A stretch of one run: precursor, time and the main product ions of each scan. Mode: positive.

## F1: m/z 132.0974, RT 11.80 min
74.926,11;
75.036,11;
86.090,100;
100.006,10;
106.006,12;
111.013,5;
113.958,6

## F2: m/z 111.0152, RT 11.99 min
86.999,59;
87.997,12;
88.996,21;
96.003,25;
97.002,100;
100.004,17;
106.010,67;
108.953,13

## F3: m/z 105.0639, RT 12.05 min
79.049,8;
105.064,100

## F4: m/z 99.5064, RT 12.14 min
74.929,7;
86.995,10;
94.936,10;
96.003,23;
97.003,100;
97.034,8;
97.104,5

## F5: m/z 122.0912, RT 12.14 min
105.065,100;
106.065,5;
122.091,36

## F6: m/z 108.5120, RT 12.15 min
77.992,14;
78.992,9;
85.999,35;
86.996,100;
87.075,10;
95.002,15;
96.003,99;
97.004,11;
105.011,10;
106.009,23

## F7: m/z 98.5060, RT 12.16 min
85.998,25;
86.997,55;
88.001,13;
96.003,100;
97.004,92

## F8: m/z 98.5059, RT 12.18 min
77.995,8;
78.002,10;
86.997,100;
87.090,12;
88.994,11;
90.942,16;
96.003,100;
96.031,9;
97.002,51

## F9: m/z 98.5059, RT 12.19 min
77.992,7;
85.998,6;
86.997,95;
90.938,6;
95.005,14;
96.004,100;
97.003,42

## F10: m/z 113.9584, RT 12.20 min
74.929,10;
89.944,9;
89.993,14;
90.941,100;
92.940,5;
93.948,6;
99.001,7;
102.950,6;
108.954,21;
113.957,66

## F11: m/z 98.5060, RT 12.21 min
74.930,4;
86.997,66;
87.997,15;
89.932,4;
89.946,3;
90.940,15;
92.937,4;
95.005,6;
96.004,100;
97.005,26

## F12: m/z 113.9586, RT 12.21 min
74.927,10;
89.944,15;
89.992,8;
90.875,11;
90.941,88;
100.000,16;
100.936,14;
100.991,8;
102.951,10;
113.960,100

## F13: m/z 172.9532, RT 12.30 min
90.897,16;
92.893,14;
128.920,8;
131.927,30;
138.092,8;
149.939,100;
150.935,15;
151.938,34;
156.975,9;
169.950,9

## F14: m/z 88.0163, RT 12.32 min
77.993,100;
85.999,34

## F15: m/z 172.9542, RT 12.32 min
90.895,24;
98.973,13;
116.000,18;
131.928,50;
149.937,100;
151.943,14;
151.976,13;
160.984,14;
165.099,14;
167.948,24

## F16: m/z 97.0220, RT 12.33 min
86.001,29;
86.996,100;
87.998,10;
95.007,28;
97.021,10

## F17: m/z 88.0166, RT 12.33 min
85.995,100

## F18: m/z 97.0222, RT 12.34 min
77.990,23;
86.996,100;
88.946,8;
95.005,6;
95.022,8

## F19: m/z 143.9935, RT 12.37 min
84.933,8;
84.953,100;
85.958,10;
97.988,10;
100.034,10;
102.960,20;
105.923,8;
123.964,15;
126.023,7;
143.993,10

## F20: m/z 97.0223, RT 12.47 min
85.996,12;
86.996,100;
87.113,11

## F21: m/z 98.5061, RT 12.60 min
85.999,14;
86.998,39;
88.015,25;
90.941,20;
92.982,6;
96.004,100

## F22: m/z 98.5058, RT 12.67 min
80.964,9;
86.000,12;
86.998,46;
96.005,100

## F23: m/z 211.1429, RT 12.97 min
86.089,13;
98.052,4;
114.086,6;
129.005,4;
154.079,4;
161.015,4;
166.119,4;
183.148,7;
189.013,4;
211.141,100

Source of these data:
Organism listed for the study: Homo sapiens
MS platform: maXis
Study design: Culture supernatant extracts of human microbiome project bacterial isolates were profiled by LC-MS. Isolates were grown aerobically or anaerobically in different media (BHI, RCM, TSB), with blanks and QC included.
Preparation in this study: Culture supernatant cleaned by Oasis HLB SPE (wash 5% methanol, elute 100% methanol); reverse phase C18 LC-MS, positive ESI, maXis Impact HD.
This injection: extract: SPE, 100% methanol elution; material: culture supernatant; method: C18 reverse phase, positive ESI, maXis Impact HD; setting: aerobic; strain: Actinomyces gerencseriae F0344; medium: tryptic soy broth
Project: HMP cultures full set
Tags: bacteria, cultures, gut
